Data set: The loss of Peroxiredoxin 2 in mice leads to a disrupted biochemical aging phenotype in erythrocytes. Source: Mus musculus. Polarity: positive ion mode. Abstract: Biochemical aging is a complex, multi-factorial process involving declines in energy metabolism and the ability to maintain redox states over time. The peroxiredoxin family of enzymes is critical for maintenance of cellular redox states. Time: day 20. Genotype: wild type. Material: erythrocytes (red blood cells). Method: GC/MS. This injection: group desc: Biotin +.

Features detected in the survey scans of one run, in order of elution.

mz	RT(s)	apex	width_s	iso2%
205.4	181	6.9e4	1	-
249.1	182	1.0e5	2	-
280.8	182	1.2e5	1	-
203.2	183	1.9e5	2	-
202.3	183	1.3e5	1	-
209.1	183	1.3e5	2	-
241.2	183	1.7e5	3	-
83.4	184	1.2e5	4	-
120.4	184	1.1e5	2	-
183.9	184	6.1e4	1	-
162.3	185	7.7e4	1	-
172.4	185	5.9e4	2	-
128.9	185	2.0e5	3	-
175.5	185	7.4e4	1	-
134.2	186	1.0e5	3	-
112.3	186	7.5e4	2	-
165.1	186	5.9e4	1	-
166.2	186	1.6e5	1	-
80.7	186	1.1e5	3	-
283.3	186	9.2e4	2	-
259.2	186	8.4e4	1	-
50.8	186	8.1e4	2	-
159.3	187	2.0e5	2	-
128.2	187	1.7e5	2	-
142.3	187	1.3e5	1	-
126.5	187	5.9e4	2	-
158.4	187	1.0e5	2	-
141.4	187	6.6e4	2	-
95.6	187	6.0e4	2	-
175.4	187	6.7e4	2	-
241.5	187	1.7e5	2	-
119.1	188	7.3e4	2	-
152.1	188	2.5e5	1	-
240.3	188	6.7e4	2	-
153.4	189	1.1e5	2	-
205.3	189	8.8e4	3	-
186.6	190	1.3e5	2	-
282.1	190	1.0e5	1	-
179.3	190	6.1e4	1	-
134.5	190	6.5e4	1	-
